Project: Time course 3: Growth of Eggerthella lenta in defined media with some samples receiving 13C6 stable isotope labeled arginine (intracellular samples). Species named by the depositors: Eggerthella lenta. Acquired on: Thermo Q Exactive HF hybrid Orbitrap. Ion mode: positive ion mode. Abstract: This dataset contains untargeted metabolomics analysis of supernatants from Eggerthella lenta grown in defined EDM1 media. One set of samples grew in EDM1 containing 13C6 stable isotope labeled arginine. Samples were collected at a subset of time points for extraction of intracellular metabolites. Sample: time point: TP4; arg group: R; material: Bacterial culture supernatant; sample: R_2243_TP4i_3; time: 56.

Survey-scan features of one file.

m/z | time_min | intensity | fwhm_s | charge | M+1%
223.1545 | 1.31 | 1.3e5 | 4 | - | -
73.0649 | 1.31 | 6.7e4 | 8 | - | -
144.9715 | 1.31 | 6.2e4 | 7 | - | -
212.0007 | 1.31 | 2.1e5 | 2 | - | -
214.2108 | 1.32 | 6.5e4 | 5 | - | -
90.5070 | 1.32 | 4.9e4 | 4 | - | -
355.8767 | 1.33 | 3.3e5 | 6 | - | -
291.9992 | 1.33 | 2.4e5 | 3 | - | -
209.9460 | 1.33 | 2.1e5 | 6 | - | -
248.9780 | 1.33 | 1.9e5 | 3 | - | -
464.8904 | 1.33 | 1.8e5 | 2 | - | -
115.9594 | 1.33 | 1.8e5 | 4 | - | -
114.1028 | 1.33 | 1.5e5 | 6 | - | -
501.8066 | 1.33 | 1.5e5 | 5 | - | -
156.9861 | 1.33 | 1.2e5 | 6 | - | -
394.9078 | 1.33 | 1.2e5 | 3 | - | -
99.9691 | 1.33 | 7.4e4 | 4 | - | -
289.2488 | 1.34 | 4.5e5 | 2 | - | -
339.1373 | 1.34 | 1.5e5 | 4 | - | -
113.7502 | 1.34 | 1.3e5 | 4 | - | -
114.4346 | 1.34 | 1.2e5 | 8 | - | -
373.8870 | 1.34 | 1.0e5 | 4 | - | -
99.0999 | 1.34 | 1.0e5 | 32 | - | -
208.1699 | 1.34 | 8.9e4 | 5 | - | -
311.2695 | 1.34 | 6.9e4 | 8 | - | -
151.1313 | 1.34 | 5.8e4 | 13 | - | -
223.0544 | 1.34 | 5.2e4 | 3 | - | -
119.0715 | 1.35 | 7.2e4 | 21 | - | -
99.0138 | 1.36 | 1.3e5 | 8 | - | -
225.1510 | 1.36 | 1.2e5 | 5 | - | -
253.0479 | 1.36 | 7.3e4 | 4 | - | -
222.2054 | 1.36 | 7.2e4 | 7 | - | -
77.9989 | 1.36 | 6.9e4 | 11 | - | -
96.0809 | 1.37 | 5.2e5 | 12 | - | -
214.0673 | 1.37 | 2.8e5 | 12 | - | -
196.1592 | 1.37 | 2.5e5 | 26 | - | -
182.1082 | 1.37 | 2.1e5 | 4 | - | -
327.1741 | 1.37 | 1.8e5 | 9 | - | -
182.1253 | 1.37 | 1.5e5 | 4 | - | -
213.1969 | 1.37 | 1.2e5 | 40 | - | -
